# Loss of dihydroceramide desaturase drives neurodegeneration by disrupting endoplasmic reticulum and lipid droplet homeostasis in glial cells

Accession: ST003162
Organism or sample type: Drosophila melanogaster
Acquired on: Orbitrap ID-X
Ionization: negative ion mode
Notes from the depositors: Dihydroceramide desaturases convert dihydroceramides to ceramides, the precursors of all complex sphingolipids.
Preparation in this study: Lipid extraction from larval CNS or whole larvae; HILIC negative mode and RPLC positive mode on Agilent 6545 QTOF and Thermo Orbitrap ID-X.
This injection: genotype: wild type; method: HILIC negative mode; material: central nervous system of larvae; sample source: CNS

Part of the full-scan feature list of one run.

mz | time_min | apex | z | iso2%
116.025 | 1.05 | 3.7e4 | - | -
85.029 | 1.05 | 3.4e4 | - | -
132.020 | 1.05 | 3.3e4 | - | -
95.980 | 1.05 | 3.1e4 | - | -
116.928 | 1.05 | 3.1e4 | - | -
128.034 | 1.05 | 3.0e4 | - | -
107.025 | 1.05 | 3.0e4 | - | -
113.035 | 1.05 | 3.0e4 | - | -
818.555 | 1.08 | 1.9e5 | 1 | -
820.571 | 1.08 | 1.2e5 | - | -
233.104 | 1.08 | 1.2e5 | - | -
165.038 | 1.08 | 7.9e4 | - | -
844.570 | 1.08 | 7.1e4 | - | -
361.133 | 1.08 | 6.8e4 | - | -
159.103 | 1.08 | 6.3e4 | - | -
173.044 | 1.08 | 5.3e4 | - | -
97.041 | 1.08 | 3.9e4 | - | -
143.035 | 1.08 | 3.8e4 | - | -
149.008 | 1.08 | 3.4e4 | - | -
109.942 | 1.08 | 3.0e4 | - | -
203.092 | 1.08 | 3.0e4 | - | -
199.097 | 1.08 | 2.9e4 | - | -
150.009 | 1.08 | 2.8e4 | - | -
134.047 | 1.08 | 2.7e4 | - | -
84.009 | 1.08 | 2.6e4 | - | -
226.181 | 1.10 | 2.4e5 | - | -
816.540 | 1.10 | 1.2e5 | 1 | -
129.055 | 1.10 | 1.0e5 | - | -
225.008 | 1.10 | 8.3e4 | - | -
790.525 | 1.10 | 7.8e4 | - | -
293.070 | 1.10 | 5.9e4 | - | -
793.544 | 1.10 | 4.9e4 | - | -
145.050 | 1.10 | 4.5e4 | - | -
88.040 | 1.10 | 4.0e4 | - | -
270.813 | 1.10 | 3.4e4 | - | -
89.024 | 1.10 | 2.7e4 | - | -
239.051 | 1.13 | 1.2e5 | - | -
112.985 | 1.13 | 1.1e5 | - | -
94.980 | 1.13 | 9.0e4 | - | -
297.107 | 1.13 | 4.5e4 | - | -
114.936 | 1.13 | 3.9e4 | - | -
130.087 | 1.13 | 3.0e4 | - | -
203.065 | 1.16 | 1.5e6 | 1 | 4
203.062 | 1.16 | 1.9e5 | 1 | 29
68.014 | 1.16 | 5.6e4 | - | -
302.985 | 1.16 | 3.6e4 | - | -
163.029 | 1.16 | 2.8e4 | - | -
103.040 | 1.19 | 6.9e4 | - | -
128.035 | 1.22 | 2.0e5 | - | -
75.008 | 1.22 | 9.2e4 | 1 | -
237.062 | 1.22 | 6.4e4 | - | -
128.034 | 1.22 | 3.7e4 | - | -
97.041 | 1.24 | 5.7e4 | - | -
114.020 | 1.24 | 3.2e4 | - | -
171.067 | 1.24 | 3.1e4 | - | -
89.024 | 1.27 | 1.7e5 | - | -
166.054 | 1.27 | 1.7e5 | - | -
163.034 | 1.30 | 4.5e4 | - | -
109.041 | 1.36 | 2.8e4 | - | -
131.061 | 1.36 | 2.8e4 | - | -
112.985 | 1.39 | 3.2e4 | - | -
116.928 | 1.39 | 2.6e4 | - | -
75.009 | 1.42 | 8.1e5 | 1 | 1
91.030 | 1.42 | 4.9e4 | - | -
109.041 | 1.45 | 3.5e4 | - | -
165.018 | 1.49 | 2.1e5 | - | -
93.009 | 1.49 | 1.2e5 | - | -
163.034 | 1.49 | 9.8e4 | 1 | -
165.016 | 1.49 | 3.4e4 | - | -
108.996 | 1.49 | 3.0e4 | - | -
91.030 | 1.52 | 6.7e4 | 1 | 7
104.025 | 1.52 | 4.0e4 | 1 | -
99.020 | 1.52 | 3.8e4 | - | -
89.024 | 1.55 | 2.9e5 | - | -
94.981 | 1.55 | 2.0e5 | - | -
121.029 | 1.55 | 9.9e4 | 1 | -
128.035 | 1.55 | 3.7e4 | - | -
116.934 | 1.58 | 2.9e4 | - | -
137.940 | 1.58 | 2.5e4 | - | -
114.936 | 1.61 | 6.4e4 | - | -
135.945 | 1.64 | 8.6e4 | - | -
112.985 | 1.67 | 1.0e5 | - | -
87.009 | 1.67 | 8.1e4 | 1 | -
93.008 | 1.67 | 4.3e4 | - | -
112.984 | 1.67 | 2.5e4 | - | -
171.066 | 1.70 | 1.1e5 | 1 | -
127.076 | 1.70 | 2.8e4 | - | -
135.945 | 1.73 | 1.2e5 | 1 | 31
114.936 | 1.73 | 8.8e4 | 1 | 41
126.905 | 1.73 | 6.3e4 | - | -
157.052 | 1.73 | 5.7e4 | 1 | 3
68.014 | 1.73 | 4.2e4 | 1 | -
119.025 | 1.73 | 2.7e4 | - | -
99.926 | 1.73 | 2.6e4 | - | -
116.928 | 1.76 | 1.9e5 | - | -
83.025 | 1.76 | 1.1e5 | 1 | 17
94.979 | 1.76 | 5.1e4 | - | -
116.927 | 1.76 | 3.9e4 | - | -
92.025 | 1.76 | 3.4e4 | - | -
163.033 | 1.76 | 3.4e4 | - | -
107.025 | 1.76 | 2.7e4 | - | -
90.027 | 1.79 | 1.7e5 | - | -
90.027 | 1.79 | 4.1e4 | - | -
117.019 | 1.79 | 3.6e4 | - | -
94.980 | 1.81 | 3.8e5 | - | -
103.040 | 1.81 | 1.2e5 | - | -
91.029 | 1.81 | 1.1e5 | - | -
91.022 | 1.81 | 1.0e5 | 1 | 3
134.047 | 1.81 | 5.2e4 | - | -
129.019 | 1.81 | 3.6e4 | - | -
90.028 | 1.84 | 5.7e4 | - | -
99.020 | 1.84 | 3.7e4 | - | -
191.020 | 1.84 | 2.7e4 | - | -
94.981 | 1.87 | 4.9e5 | - | -
283.264 | 1.87 | 2.0e5 | - | -
255.233 | 1.87 | 2.0e5 | 1 | 1
91.022 | 1.87 | 1.6e5 | 1 | 2
357.089 | 1.87 | 3.5e4 | - | -
281.249 | 1.87 | 3.1e4 | - | -
76.970 | 1.87 | 3.1e4 | - | -
99.020 | 1.93 | 4.6e4 | - | -
111.019 | 2.02 | 1.4e5 | - | -
111.019 | 2.02 | 2.9e4 | - | -
89.024 | 2.05 | 1.4e5 | - | -
68.014 | 2.11 | 2.8e4 | - | -
112.985 | 2.14 | 5.1e4 | - | -
91.022 | 2.21 | 1.2e5 | - | -
78.919 | 2.27 | 2.9e4 | - | -
112.985 | 2.30 | 5.7e4 | - | -
80.917 | 2.30 | 3.8e4 | - | -
91.022 | 2.33 | 1.3e5 | - | -
93.009 | 2.33 | 1.0e5 | - | -
99.020 | 2.33 | 3.8e4 | - | -
93.001 | 2.33 | 3.3e4 | - | -
91.030 | 2.42 | 4.9e4 | - | -
194.906 | 2.42 | 4.2e4 | - | -
116.928 | 2.45 | 1.3e5 | - | -
93.009 | 2.48 | 1.1e5 | - | -
126.905 | 2.48 | 6.1e4 | - | -
94.981 | 2.51 | 4.2e5 | - | -
134.894 | 2.51 | 8.0e4 | - | -
134.047 | 2.54 | 8.4e4 | 1 | 7
194.906 | 2.54 | 4.7e4 | - | -
135.945 | 2.54 | 4.6e4 | - | -
99.020 | 2.54 | 3.7e4 | - | -
91.040 | 2.57 | 3.3e4 | - | -
96.970 | 2.60 | 5.3e4 | - | -
93.009 | 2.63 | 1.1e5 | - | -
97.041 | 2.66 | 3.0e4 | - | -
96.970 | 2.69 | 9.8e4 | - | -
136.891 | 2.69 | 7.0e4 | - | -
68.014 | 2.69 | 3.1e4 | - | -
208.935 | 2.76 | 3.5e4 | - | -
97.041 | 2.76 | 3.1e4 | 1 | -
93.009 | 2.79 | 1.1e5 | 1 | -
196.065 | 2.79 | 2.6e4 | - | -
279.039 | 2.82 | 1.5e5 | 1 | 27
243.062 | 2.82 | 3.0e4 | 1 | -
330.919 | 2.82 | 2.7e4 | 1 | 39
96.970 | 2.85 | 1.5e5 | 1 | 44
246.057 | 2.85 | 4.0e4 | 1 | 34
96.969 | 2.85 | 3.3e4 | 1 | 49
68.014 | 2.85 | 2.9e4 | - | -
92.928 | 2.88 | 2.7e4 | - | -
98.967 | 2.97 | 7.4e4 | - | -
93.009 | 3.03 | 1.1e5 | - | -
96.970 | 3.07 | 1.8e5 | - | -
98.967 | 3.10 | 8.0e4 | - | -
83.025 | 3.16 | 5.1e4 | - | -
112.985 | 3.29 | 6.9e4 | - | -
126.905 | 3.29 | 4.9e4 | - | -
68.014 | 3.32 | 2.9e4 | - | -
200.048 | 3.38 | 2.6e4 | 1 | 62
96.970 | 3.44 | 2.1e5 | - | -
98.967 | 3.44 | 8.8e4 | - | -
128.035 | 3.44 | 5.5e4 | - | -
97.041 | 3.44 | 3.1e4 | - | -
92.928 | 3.44 | 2.8e4 | - | -
126.905 | 3.47 | 4.8e4 | - | -
96.970 | 3.60 | 2.2e5 | 1 | 42
112.985 | 3.60 | 7.5e4 | - | -
134.894 | 3.66 | 6.0e4 | - | -
92.928 | 3.66 | 2.6e4 | - | -
226.996 | 3.69 | 1.9e5 | 1 | 27
112.985 | 3.69 | 7.6e4 | - | -
128.035 | 3.69 | 6.4e4 | 1 | -
111.020 | 3.69 | 5.2e4 | - | -
97.041 | 3.69 | 4.2e4 | - | -
178.051 | 3.69 | 2.6e4 | - | -
93.009 | 3.72 | 1.2e5 | 1 | -
94.979 | 3.72 | 7.6e4 | - | -
126.905 | 3.72 | 7.0e4 | - | -
91.030 | 3.72 | 4.5e4 | 1 | -
88.004 | 3.72 | 3.4e4 | - | -
83.025 | 3.75 | 5.8e4 | - | -
88.040 | 3.75 | 3.6e4 | 1 | -
89.024 | 3.75 | 3.3e4 | - | -
305.081 | 3.75 | 2.8e4 | - | -
130.087 | 3.78 | 1.3e5 | 1 | -
91.022 | 3.78 | 1.2e5 | 1 | -
114.936 | 3.78 | 2.7e4 | - | -
254.016 | 3.78 | 2.7e4 | 1 | -
68.014 | 3.78 | 2.7e4 | - | -
94.981 | 3.81 | 3.7e5 | - | -
267.074 | 3.84 | 4.5e4 | 1 | -
99.020 | 3.84 | 3.6e4 | - | -
135.030 | 3.87 | 5.0e4 | - | -
83.025 | 3.90 | 5.3e4 | - | -
97.041 | 3.93 | 3.1e4 | - | -
112.985 | 3.96 | 5.7e4 | - | -
88.040 | 3.96 | 3.7e4 | - | -
99.020 | 4.00 | 3.8e4 | - | -
94.981 | 4.06 | 3.6e5 | - | -
166.054 | 4.06 | 1.4e5 | - | -
93.009 | 4.18 | 1.3e5 | - | -
128.035 | 4.18 | 4.5e4 | 1 | -
116.928 | 4.18 | 2.9e4 | - | -
126.905 | 4.31 | 6.5e4 | - | -
88.040 | 4.31 | 3.4e4 | - | -
97.041 | 4.31 | 3.0e4 | - | -
93.008 | 4.31 | 2.6e4 | - | -
242.078 | 4.34 | 6.3e4 | 1 | -
94.981 | 4.37 | 3.5e5 | - | -
203.082 | 4.37 | 3.3e4 | - | -
91.022 | 4.40 | 1.0e5 | - | -
203.082 | 4.43 | 1.1e5 | 1 | -
83.025 | 4.43 | 4.1e4 | - | -
245.043 | 4.46 | 5.6e4 | 1 | -
93.009 | 4.49 | 1.1e5 | - | -
126.905 | 4.49 | 6.2e4 | - | -
116.928 | 4.49 | 4.9e4 | - | -
93.008 | 4.49 | 2.6e4 | - | -
94.980 | 4.52 | 8.2e4 | - | -
128.035 | 4.52 | 4.0e4 | - | -
99.020 | 4.52 | 3.8e4 | - | -
94.981 | 4.55 | 3.6e5 | - | -
83.025 | 4.58 | 3.8e4 | - | -
175.025 | 4.62 | 4.2e5 | 1 | -
175.022 | 4.62 | 6.6e4 | 1 | -
116.071 | 4.62 | 2.6e4 | - | -
93.009 | 4.65 | 1.1e5 | - | -
175.023 | 4.65 | 6.8e4 | 1 | -
99.020 | 4.65 | 3.6e4 | - | -
88.040 | 4.65 | 3.5e4 | - | -
114.055 | 4.71 | 4.2e4 | 1 | -
94.981 | 4.74 | 3.3e5 | - | -
126.905 | 4.77 | 5.7e4 | - | -
128.035 | 4.77 | 3.8e4 | - | -
93.009 | 4.86 | 1.2e5 | - | -
126.905 | 4.90 | 6.1e4 | - | -
110.985 | 4.93 | 3.8e4 | - | -
195.051 | 4.93 | 2.8e4 | - | -
97.041 | 4.96 | 3.1e4 | - | -
166.054 | 4.99 | 1.2e5 | - | -
91.030 | 5.02 | 3.7e4 | - | -
180.066 | 5.05 | 1.2e5 | 1 | -
94.981 | 5.12 | 3.2e5 | - | -
180.066 | 5.12 | 2.9e5 | 1 | -
180.064 | 5.12 | 4.5e4 | 1 | -
91.021 | 5.12 | 2.6e4 | - | -
93.008 | 5.12 | 2.5e4 | - | -
99.020 | 5.15 | 3.8e4 | - | -
112.985 | 5.18 | 3.9e4 | - | -
164.038 | 5.18 | 3.6e4 | - | -
83.025 | 5.18 | 3.2e4 | - | -
93.009 | 5.21 | 1.2e5 | 1 | -
128.035 | 5.24 | 4.2e4 | - | -
91.021 | 5.24 | 2.7e4 | - | -
166.054 | 5.27 | 1.2e5 | - | -
126.905 | 5.27 | 6.8e4 | - | -
88.040 | 5.27 | 4.2e4 | - | -
99.020 | 5.27 | 4.1e4 | - | -
74.025 | 5.27 | 2.6e4 | - | -
112.985 | 5.30 | 3.9e4 | 1 | -
91.030 | 5.30 | 3.5e4 | 1 | -
128.035 | 5.33 | 3.8e4 | 1 | -
91.030 | 5.33 | 3.2e4 | 1 | -
350.049 | 5.33 | 2.9e4 | 1 | 9
126.905 | 5.49 | 5.5e4 | - | -
126.003 | 5.49 | 2.6e4 | - | -
93.009 | 5.55 | 1.1e5 | - | -
118.051 | 5.55 | 7.4e4 | - | -
128.035 | 5.55 | 3.8e4 | - | -
99.020 | 5.62 | 3.8e4 | - | -
172.958 | 5.65 | 3.0e4 | - | -
94.981 | 5.68 | 5.1e5 | - | -
166.054 | 5.68 | 9.5e4 | - | -
97.041 | 5.68 | 3.3e4 | 1 | -
91.030 | 5.68 | 3.1e4 | - | -
154.947 | 5.68 | 3.1e4 | - | -
74.025 | 5.68 | 2.7e4 | - | -
346.055 | 5.71 | 4.0e5 | 1 | 1
93.009 | 5.71 | 1.1e5 | 1 | -
126.905 | 5.71 | 5.7e4 | - | -
188.056 | 5.77 | 1.5e5 | 1 | -
99.020 | 5.80 | 3.9e4 | - | -
146.045 | 5.84 | 1.2e6 | 1 | 1
188.056 | 5.84 | 2.5e5 | 1 | -
146.044 | 5.84 | 2.1e5 | 1 | 5
126.905 | 5.84 | 5.7e4 | - | -
94.981 | 5.87 | 2.8e5 | - | -
315.081 | 5.87 | 3.7e4 | 1 | -
168.028 | 5.87 | 2.9e4 | 1 | 8
306.077 | 5.89 | 9.2e5 | 1 | 3
88.040 | 5.89 | 3.9e5 | 1 | -
128.035 | 5.89 | 1.5e5 | 1 | -
102.056 | 5.89 | 9.2e4 | 1 | -
88.040 | 5.89 | 8.7e4 | 1 | -
188.053 | 5.89 | 2.8e4 | - | -
117.019 | 5.92 | 1.0e5 | 1 | -
91.022 | 5.95 | 1.2e5 | - | -
154.062 | 6.01 | 7.9e5 | 1 | 1
99.020 | 6.01 | 4.0e4 | - | -
174.041 | 6.04 | 1.6e6 | 1 | 1
174.039 | 6.04 | 2.4e5 | - | -
130.051 | 6.04 | 6.4e4 | 1 | 2
132.030 | 6.17 | 5.2e5 | 1 | 1
145.061 | 6.17 | 6.0e4 | - | -
131.046 | 6.20 | 1.4e5 | 1 | -
132.029 | 6.20 | 9.1e4 | 1 | 5
145.062 | 6.23 | 1.7e5 | - | -
662.103 | 6.23 | 5.3e4 | 1 | -
112.986 | 6.23 | 3.7e4 | - | -
474.147 | 6.26 | 7.4e4 | 1 | -
473.163 | 6.26 | 3.6e4 | 1 | -
171.006 | 6.29 | 4.2e5 | 1 | 1
94.981 | 6.29 | 3.2e5 | - | -
384.115 | 6.29 | 1.4e5 | 1 | 4
126.905 | 6.29 | 7.1e4 | - | -
171.004 | 6.29 | 5.9e4 | 1 | 7
99.020 | 6.29 | 4.3e4 | 1 | 19
487.179 | 6.29 | 3.8e4 | - | -
363.091 | 6.29 | 3.5e4 | - | -
91.030 | 6.29 | 3.4e4 | 1 | 9
516.158 | 6.29 | 3.1e4 | - | -
496.179 | 6.29 | 3.1e4 | 1 | -
97.041 | 6.29 | 2.8e4 | - | -
98.025 | 6.29 | 2.7e4 | - | -
341.109 | 6.32 | 3.6e6 | 1 | 2
683.225 | 6.32 | 1.9e5 | 1 | 9
404.105 | 6.32 | 1.7e5 | 1 | 3
513.123 | 6.32 | 1.6e5 | 1 | 5
91.022 | 6.32 | 1.5e5 | 1 | -
93.009 | 6.32 | 1.3e5 | 1 | -
855.241 | 6.32 | 4.2e4 | 1 | 10
102.056 | 6.35 | 5.0e4 | - | -
489.147 | 6.37 | 7.9e4 | 1 | -
104.035 | 6.37 | 4.4e4 | 1 | 11
91.021 | 6.37 | 2.9e4 | - | -
147.030 | 6.43 | 1.5e6 | 1 | 1
147.028 | 6.43 | 2.8e5 | 1 | 5
129.019 | 6.43 | 1.1e5 | - | -
104.035 | 6.43 | 1.1e5 | 1 | 5
96.970 | 6.43 | 8.6e4 | - | -
74.025 | 6.43 | 6.8e4 | - | -
147.030 | 6.46 | 1.4e6 | 1 | 1
145.014 | 6.46 | 1.2e5 | 1 | 1
168.991 | 6.49 | 7.6e4 | 1 | -
128.035 | 6.53 | 3.2e4 | - | -
91.022 | 6.56 | 1.2e5 | 1 | -
166.054 | 6.56 | 4.6e4 | - | -
214.048 | 6.59 | 3.9e5 | 1 | 1
93.009 | 6.59 | 1.1e5 | - | -
99.020 | 6.59 | 3.8e4 | - | -
91.021 | 6.59 | 2.8e4 | - | -
96.970 | 6.62 | 4.3e5 | - | -
96.969 | 6.62 | 9.9e4 | - | -
258.039 | 6.62 | 3.0e4 | - | -
78.959 | 6.65 | 2.0e5 | - | -
94.981 | 6.65 | 1.6e5 | - | -
93.009 | 6.65 | 1.0e5 | - | -
78.958 | 6.65 | 4.9e4 | - | -
176.935 | 6.65 | 4.2e4 | - | -
194.946 | 6.74 | 4.9e5 | 1 | 1
78.959 | 6.74 | 3.7e5 | - | -
292.923 | 6.74 | 2.4e5 | - | -
194.944 | 6.74 | 6.9e4 | - | -
158.925 | 6.74 | 3.8e4 | - | -
390.901 | 6.78 | 3.2e4 | - | -
93.009 | 6.81 | 9.5e4 | - | -
133.012 | 6.81 | 5.4e4 | - | -
606.076 | 6.87 | 4.9e4 | 1 | 6
133.014 | 6.90 | 1.7e6 | 1 | 1
133.012 | 6.93 | 3.1e5 | 1 | 5
126.905 | 6.93 | 4.5e4 | - | -
140.011 | 7.00 | 2.6e4 | - | -
140.012 | 7.09 | 5.4e4 | - | -
99.020 | 7.09 | 3.5e4 | - | -
196.895 | 7.09 | 2.9e4 | - | -
91.022 | 7.12 | 1.2e5 | - | -
112.985 | 7.12 | 3.3e4 | - | -
93.009 | 7.16 | 1.1e5 | - | -
426.022 | 7.22 | 1.8e5 | 1 | -
259.023 | 7.22 | 7.4e4 | 1 | -
93.009 | 7.25 | 1.2e5 | - | -
112.985 | 7.25 | 3.5e4 | - | -
126.905 | 7.28 | 4.8e4 | - | -
88.040 | 7.35 | 4.5e4 | 1 | -
445.053 | 7.38 | 3.5e4 | 1 | -
112.985 | 7.41 | 3.4e4 | - | -
